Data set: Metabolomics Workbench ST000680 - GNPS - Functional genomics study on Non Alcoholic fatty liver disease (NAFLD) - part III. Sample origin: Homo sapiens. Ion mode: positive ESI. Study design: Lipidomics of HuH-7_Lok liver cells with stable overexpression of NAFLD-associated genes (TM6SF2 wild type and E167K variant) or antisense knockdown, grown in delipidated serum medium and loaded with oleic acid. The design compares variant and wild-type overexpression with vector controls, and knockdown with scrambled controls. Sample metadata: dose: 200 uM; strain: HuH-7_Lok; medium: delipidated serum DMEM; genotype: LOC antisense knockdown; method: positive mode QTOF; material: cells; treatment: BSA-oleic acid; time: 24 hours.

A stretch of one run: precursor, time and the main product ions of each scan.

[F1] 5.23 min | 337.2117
59.0633 100
337.2135 60
279.0925 9
194.1024 7
95.0883 3
263.2352 2
254.1107 2

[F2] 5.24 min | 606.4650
606.4665 100
560.4716 26
465.4347 26
534.4020 23
518.4057 23
279.1603 14
490.4365 13
149.0266 12
321.2670 11
489.4148 7
376.2838 6
239.2351 6
313.2724 5
321.2499 5
489.4347 5
465.4118 5
391.3043 4
205.0845 4
517.4189 3
413.2600 3
97.0778 3
279.1736 2
279.1825 2
304.2601 2
149.0191 2
488.3893 2

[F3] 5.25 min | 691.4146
413.2679 100
184.0734 46
691.4201 39
301.1400 27
548.4717 22
185.0755 14
674.4720 3
494.4204 3
125.0024 2

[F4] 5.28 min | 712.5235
712.5235 100
184.0726 13
701.5579 10
664.4510 5
704.5223 4
677.5323 4
695.4651 3
653.4156 3
700.5347 2
434.3978 2
529.4307 2
653.4729 2
571.4615 2
710.2591 1
341.3047 1
702.5701 1
695.4080 1
659.5122 1
571.5222 1
540.4803 1
410.2439 1
694.5727 1
677.5710 1
339.2880 1
323.2540 1
529.4908 1
146.9810 1
529.4723 1
328.3249 1
701.5162 1
701.6115 1
659.4905 1
659.5412 1
653.4488 1
540.4658 1

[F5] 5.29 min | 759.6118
701.5547 100
184.0732 21
618.5118 10
600.5050 4
574.4877 4
741.5293 3
364.2942 3

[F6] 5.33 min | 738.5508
549.4858 100
721.5004 10

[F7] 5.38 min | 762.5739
704.5215 100
762.5726 31
184.0727 14
577.5068 2

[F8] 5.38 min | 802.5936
802.5939 100
184.0729 16
784.5847 13
643.5255 1
339.2880 1
619.4696 1

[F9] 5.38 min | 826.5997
826.5924 100
808.5832 30
184.0732 11
809.5323 2
773.5046 1
791.5181 1
767.5261 1
327.2877 1
385.2736 1
643.5100 1
375.2937 1
337.2681 1
643.4765 1
767.4520 1

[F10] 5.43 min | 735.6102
550.4896 100
677.5580 60
184.0735 19
549.4867 15
594.5174 6
340.2945 4
339.2864 3
576.5087 3
313.2723 3
314.2718 2

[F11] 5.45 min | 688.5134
184.0725 100
547.4694 44
573.4783 14
671.5246 11
393.3044 11
546.4396 10
686.3305 6
546.4645 6
503.3112 4
547.4913 3
415.2363 3
149.0249 2
125.0013 2

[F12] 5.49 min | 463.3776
463.3741 100
445.3751 57
403.3551 23
427.3603 17
211.0955 16
177.0916 16
193.0900 15
342.0131 8
445.4040 8
430.0871 7
165.0931 6
399.3661 6
181.0798 4
249.1756 4
417.3606 4
307.2956 3
289.2856 3
165.0873 3
399.3375 3
95.0484 3
165.0698 2
193.0786 2
137.0553 2
123.1099 1
97.0986 1
